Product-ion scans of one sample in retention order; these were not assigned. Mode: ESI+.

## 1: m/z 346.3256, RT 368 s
Product m/z	Abundance
93.964	0.55
163.072	0.63
175.870	0.52
205.095	0.65
238.151	0.38
238.725	0.56
250.101	0.70
251.081	0.46
252.126	0.87
262.121	0.65
271.729	0.49
279.195	0.52
281.247	0.55
284.128	0.51
307.218	0.68
310.314	0.52
311.303	0.35
323.658	0.41
328.316	1.00
329.324	0.48
330.276	0.39
344.393	0.52

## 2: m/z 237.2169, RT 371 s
Product m/z	Abundance
74.900	0.28
117.093	0.52
117.874	0.52
124.082	0.41
129.071	0.49
149.130	0.54
151.189	0.30
163.079	0.48
167.046	0.54
175.147	0.73
178.224	0.06
179.185	0.43
199.170	0.33
206.114	0.75
219.155	0.35
221.084	0.54
229.080	0.67
235.125	1.00
235.151	0.44
235.161	0.39
235.170	0.57
235.193	0.44

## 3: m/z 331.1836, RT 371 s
Product m/z	Abundance
91.076	0.20
107.082	0.15
135.049	0.13
139.083	0.12
149.064	0.14
156.073	0.15
216.052	0.08
253.221	0.13
277.213	0.13
281.204	0.08
289.146	0.13
293.208	0.10
304.163	0.06
306.839	0.11
313.181	0.11
314.185	0.22
315.189	0.07
329.034	0.13
329.142	0.09
329.207	0.08
331.187	1.00

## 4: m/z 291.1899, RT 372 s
Product m/z	Abundance
133.102	0.68
142.129	0.50
144.065	0.50
145.092	0.29
151.113	0.54
189.131	0.58
237.053	0.45
237.915	0.29
284.169	0.43
287.038	0.38
289.268	0.33
291.191	1.00

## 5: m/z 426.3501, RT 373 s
Product m/z	Abundance
105.047	0.20
105.069	0.17
119.091	0.28
191.173	0.17
222.975	0.19
277.001	0.41
279.228	0.17
297.144	0.20
307.258	0.37
308.273	0.17
346.835	0.17
358.143	0.18
363.276	0.24
369.153	0.22
370.140	0.20
375.173	0.18
401.240	0.16
405.169	0.16
411.362	0.17
424.336	0.21
424.381	0.16
426.355	1.00

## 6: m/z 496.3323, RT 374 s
Product m/z	Abundance
104.109	0.21
125.003	0.11
135.079	0.12
184.073	0.19
278.181	0.09
296.869	0.10
315.068	0.12
319.155	0.09
328.196	0.11
337.262	0.09
357.115	0.10
357.129	0.09
358.964	0.15
364.704	0.09
381.239	0.09
383.235	0.09
449.663	0.16
453.143	0.10
488.195	0.09
491.221	0.15
493.310	0.15
496.340	1.00

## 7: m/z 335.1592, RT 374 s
Product m/z	Abundance
118.146	0.08
135.061	0.76
147.021	0.52
155.976	0.76
206.119	0.60
239.236	0.68
253.215	0.65
254.206	0.42
275.952	0.90
293.208	0.48
301.082	0.31
302.787	0.48
315.195	0.69
316.193	0.50
332.363	1.00
333.175	0.44
333.188	0.81
333.197	0.35

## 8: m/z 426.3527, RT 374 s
Product m/z	Abundance
109.100	0.14
207.115	0.15
220.146	0.16
223.035	0.14
236.954	0.18
266.090	0.14
291.163	0.15
307.261	0.17
308.308	0.17
308.937	0.13
309.284	0.16
311.201	0.22
351.134	0.14
357.151	0.36
369.134	0.15
375.139	0.14
384.198	0.14
387.137	0.18
394.289	0.18
405.153	0.15
423.172	0.17
426.356	1.00

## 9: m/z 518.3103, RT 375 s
Product m/z	Abundance
118.088	0.45
221.113	0.29
227.138	0.25
231.139	0.30
233.070	0.24
248.050	0.30
250.161	0.24
277.167	0.24
310.215	0.23
329.192	0.26
351.245	0.28
358.161	0.23
376.184	0.24
408.730	0.33
459.252	0.24
470.172	0.28
474.111	0.24
483.300	0.29
486.341	0.38
497.292	0.31
497.758	0.27
518.318	1.00

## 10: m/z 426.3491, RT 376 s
Product m/z	Abundance
105.075	0.81
146.030	0.70
181.985	0.62
212.889	0.63
215.149	0.73
239.184	0.78
278.190	0.70
287.240	0.67
313.165	0.59
315.153	0.63
340.669	0.59
347.837	1.00
358.206	0.81
359.911	0.60
369.122	0.59
371.029	0.70
371.167	0.94
375.166	0.56
395.654	0.73
401.180	0.73
405.154	0.68
424.270	0.59

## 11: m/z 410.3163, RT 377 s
Product m/z	Abundance
111.044	0.73
111.079	0.70
117.069	0.66
127.073	0.77
132.101	0.67
133.086	0.64
133.109	0.73
135.054	0.63
227.153	0.70
242.120	0.63
269.173	0.63
279.232	0.89
322.170	0.88
341.247	0.70
343.788	0.67
351.182	0.70
355.185	1.00
359.187	0.78
389.169	0.75
395.274	0.92
395.837	0.86
396.883	0.86

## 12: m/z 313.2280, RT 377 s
Product m/z	Abundance
112.049	0.18
137.092	0.14
141.005	0.14
143.011	0.16
148.853	0.19
149.057	0.53
155.140	0.19
165.089	0.24
171.008	0.16
195.029	0.15
208.093	0.17
237.746	0.13
241.174	0.24
254.162	0.20
261.223	0.17
271.271	0.18
275.202	0.19
281.308	0.15
293.300	0.18
297.082	0.14
311.314	0.15
313.232	1.00

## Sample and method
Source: Homo sapiens
Instrument: maXis
This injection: extract: ethanol-water (1:1); method: electrospray ionization (positive), C18 reverse phase, maXis Impact; clinical group: healthy; material: skin swab
Study: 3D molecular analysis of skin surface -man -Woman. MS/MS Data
